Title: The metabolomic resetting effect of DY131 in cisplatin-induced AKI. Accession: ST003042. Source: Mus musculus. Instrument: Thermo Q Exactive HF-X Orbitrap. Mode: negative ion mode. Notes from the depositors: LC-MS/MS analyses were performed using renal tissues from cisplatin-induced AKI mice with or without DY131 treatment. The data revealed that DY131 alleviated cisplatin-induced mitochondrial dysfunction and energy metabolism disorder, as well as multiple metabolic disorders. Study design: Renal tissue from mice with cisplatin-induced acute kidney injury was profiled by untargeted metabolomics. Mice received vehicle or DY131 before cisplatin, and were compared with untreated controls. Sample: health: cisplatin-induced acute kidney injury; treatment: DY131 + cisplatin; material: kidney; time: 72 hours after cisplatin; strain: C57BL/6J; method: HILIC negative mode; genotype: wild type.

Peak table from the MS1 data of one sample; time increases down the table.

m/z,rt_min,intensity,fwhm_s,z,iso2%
524.069,7.39,2.8e4,4,-,-
342.911,7.39,2.4e4,6,-,-
140.034,7.39,2.2e4,14,-,-
309.970,7.39,1.8e4,8,-,-
196.001,7.39,1.8e4,11,-,-
580.046,7.41,4.8e4,4,-,-
82.953,7.41,4.6e4,23,-,-
164.034,7.41,1.9e4,16,-,-
248.973,7.41,1.1e4,7,-,-
237.091,7.41,9.3e3,8,-,-
403.556,7.43,1.2e5,4,2,-
498.043,7.43,4.6e4,8,-,-
180.063,7.43,4.4e4,9,-,-
808.119,7.43,2.6e4,4,-,-
199.133,7.43,1.6e4,8,-,-
516.053,7.44,8.4e4,8,1,-
283.104,7.46,6.2e4,5,-,-
260.088,7.46,4.5e4,5,-,-
356.109,7.46,3.6e4,4,-,-
430.074,7.46,2.2e4,5,-,-
303.232,7.46,1.5e4,21,-,-
241.022,7.47,2.0e5,6,-,-
188.019,7.49,1.0e5,4,-,-
557.079,7.49,8.7e4,4,-,-
546.063,7.49,3.9e4,8,-,-
483.043,7.49,3.1e4,5,-,-
458.048,7.49,2.2e4,7,-,-
108.044,7.49,1.6e4,6,-,-
253.086,7.50,1.1e5,5,-,-
501.053,7.50,8.6e4,3,-,-
135.029,7.50,7.2e4,21,-,-
288.949,7.50,5.2e4,10,-,-
319.009,7.50,4.6e4,4,-,-
312.855,7.50,3.5e4,9,-,-
208.001,7.50,3.1e4,4,-,-
310.855,7.50,2.5e4,9,-,-
308.854,7.50,1.3e4,7,-,-
184.001,7.52,9.8e4,5,-,-
191.019,7.52,6.7e4,18,-,-
206.154,7.52,3.6e4,37,-,-
330.996,7.52,2.0e4,14,-,-
444.022,7.54,1.3e5,7,-,-
85.003,7.54,6.0e4,7,-,-
118.040,7.54,2.7e4,14,-,-
343.020,7.55,2.3e5,8,-,-
261.002,7.55,1.3e5,15,-,-
384.985,7.55,5.9e4,6,-,-
176.916,7.57,2.5e5,3,-,-
287.016,7.57,1.9e5,6,-,-
195.926,7.57,1.8e5,4,-,-
266.957,7.57,1.5e5,6,-,-
496.073,7.57,1.2e5,6,-,-
96.697,7.57,1.2e5,6,-,-
79.956,7.57,1.1e5,5,-,-
328.941,7.57,1.0e5,5,-,-
232.883,7.57,8.1e4,4,-,-
176.034,7.57,6.3e4,111,-,-
248.983,7.57,5.7e4,15,-,-
127.896,7.57,2.5e4,9,-,-
168.990,7.58,1.1e5,7,-,-
297.152,7.58,2.9e4,39,-,-
145.049,7.60,4.0e4,32,-,-
185.081,7.60,2.7e4,14,-,-
662.102,7.61,1.7e5,3,-,-
430.038,7.61,1.5e5,4,-,-
114.055,7.61,7.0e4,6,-,-
290.956,7.61,6.0e4,7,-,-
95.951,7.61,5.7e4,67,-,-
254.958,7.63,1.4e5,6,-,-
116.070,7.63,1.2e5,171,-,-
370.961,7.63,5.7e4,7,-,-
296.914,7.63,4.7e4,7,-,-
359.050,7.63,3.4e4,6,-,-
258.929,7.63,3.3e4,5,-,-
193.038,7.63,2.8e4,19,-,-
402.986,7.63,2.2e4,6,-,-
333.058,7.64,2.4e5,3,-,-
310.993,7.64,2.0e5,8,-,-
278.967,7.64,1.9e5,6,-,-
238.905,7.64,5.0e4,11,-,-
419.541,7.64,3.8e4,5,-,-
308.978,7.64,3.2e4,7,-,-
297.996,7.64,2.4e4,4,-,-
160.039,7.64,1.9e4,14,-,-
338.934,7.66,5.2e4,8,-,-
122.975,7.66,3.8e4,32,-,-
311.979,7.66,2.9e4,4,-,-
326.978,7.68,1.8e5,5,-,-
211.001,7.68,8.1e4,5,-,-
214.012,7.68,5.7e4,5,-,-
401.025,7.68,5.5e4,5,-,-
260.088,7.68,5.5e4,4,-,-
368.999,7.68,4.1e4,6,-,-
257.006,7.68,3.6e4,17,-,-
203.022,7.68,1.9e4,8,-,-
383.012,7.69,7.0e4,5,-,-
618.086,7.69,5.4e4,5,-,-
463.016,7.69,4.7e4,4,-,-
413.023,7.69,2.5e4,4,-,-
158.910,7.69,2.3e4,14,-,-
